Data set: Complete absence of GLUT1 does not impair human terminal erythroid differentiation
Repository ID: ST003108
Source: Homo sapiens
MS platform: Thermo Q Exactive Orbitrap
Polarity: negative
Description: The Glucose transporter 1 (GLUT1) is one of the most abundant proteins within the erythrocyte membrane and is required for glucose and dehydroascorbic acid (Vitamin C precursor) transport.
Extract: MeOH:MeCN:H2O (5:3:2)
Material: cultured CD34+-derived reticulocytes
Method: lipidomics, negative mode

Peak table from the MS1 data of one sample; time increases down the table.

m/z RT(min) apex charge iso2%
246.1247 1.37 1.0e4 - -
263.1515 1.37 1.0e4 - -
199.1154 1.37 8.9e4 - -
862.4571 1.37 7.8e4 1 -
168.0017 1.37 2.4e4 - -
343.1402 1.37 2.0e4 - -
187.0091 1.37 1.4e4 - -
251.1401 1.37 1.1e4 - -
393.9626 1.37 9.1e3 - -
255.1965 1.38 1.3e5 1 -
295.1088 1.38 9.9e4 - -
376.2494 1.38 5.8e4 - -
215.1648 1.38 2.2e4 - -
298.0464 1.38 1.4e4 - -
817.1546 1.38 1.0e4 - -
217.0865 1.39 1.1e5 - -
411.2389 1.39 6.3e4 - -
371.2438 1.39 1.8e4 - -
202.0257 1.40 1.1e5 - -
177.0912 1.40 1.0e5 - -
191.1070 1.40 4.7e4 - -
225.9262 1.40 1.3e4 - -
283.2281 1.40 1.0e4 - -
816.1780 1.40 1.0e4 - -
214.1525 1.40 9.0e3 - -
697.1779 1.41 4.2e4 - -
215.0093 1.41 2.7e4 - -
810.5297 1.41 2.2e4 - -
299.0265 1.41 1.5e4 - -
237.9738 1.41 1.4e4 - -
270.2155 1.41 1.3e4 - -
204.0258 1.41 1.1e4 - -
144.0556 1.41 1.0e4 - -
258.9007 1.41 8.9e3 - -
248.0797 1.41 8.3e4 2 -
497.1673 1.41 5.2e4 - -
417.1918 1.41 3.1e4 - -
203.0738 1.41 3.1e4 - -
202.9868 1.41 2.5e4 - -
273.1531 1.41 2.1e4 - -
241.0391 1.41 1.9e4 - -
176.9593 1.41 1.7e4 - -
146.0236 1.41 1.5e4 - -
174.9537 1.41 1.2e4 - -
139.0753 1.41 1.0e4 - -
308.1616 1.41 9.1e3 - -
412.9664 1.42 1.7e5 - -
306.0765 1.42 9.6e4 - -
846.4221 1.42 6.2e4 1 -
539.3381 1.42 3.2e4 - -
190.9852 1.42 2.0e4 - -
453.1686 1.42 2.0e4 - -
288.1817 1.42 1.7e4 - -
222.6788 1.42 1.6e4 - -
271.2280 1.42 1.3e4 - -
221.0815 1.42 1.1e4 - -
199.0789 1.43 3.0e4 - -
249.1858 1.43 2.6e4 - -
236.9916 1.43 2.3e4 - -
271.9406 1.43 2.1e4 - -
1159.1668 1.43 1.2e4 - -
181.1225 1.43 1.1e4 - -
203.9994 1.43 1.0e4 - -
367.2124 1.44 7.3e4 1 -
471.2597 1.44 5.0e4 - -
221.1542 1.44 4.7e4 - -
208.9497 1.44 3.1e4 - -
310.1744 1.44 3.1e4 - -
253.1809 1.44 3.0e4 - -
243.9528 1.44 2.8e4 - -
219.0067 1.44 1.9e4 - -
187.1332 1.44 1.8e4 - -
224.1287 1.44 1.3e4 - -
803.1049 1.44 1.0e4 - -
165.0183 1.44 1.0e4 - -
474.2343 1.45 3.2e4 - -
323.1864 1.45 2.9e4 - -
182.0087 1.45 1.8e4 - -
247.8921 1.45 1.1e4 - -
162.0186 1.45 1.1e4 - -
279.2330 1.45 2.8e4 - -
224.1406 1.46 2.0e4 - -
269.2486 1.47 7.2e4 - -
281.2486 1.47 6.2e4 - -
183.1382 1.47 4.7e4 - -
214.1888 1.47 4.0e4 - -
203.0287 1.47 2.6e4 - -
240.9686 1.47 2.5e4 - -
183.0039 1.47 1.4e4 - -
203.0224 1.47 1.7e5 - -
236.1048 1.49 1.8e5 - -
965.1921 1.49 1.5e5 - -
218.0059 1.49 1.2e5 - -
185.0810 1.49 1.0e5 - -
151.0866 1.49 9.2e4 - -
139.0863 1.49 8.5e4 - -
194.9052 1.50 2.1e5 - -
220.1465 1.50 1.2e5 - -
235.9782 1.52 1.1e5 - -
312.2261 1.52 1.1e5 - -
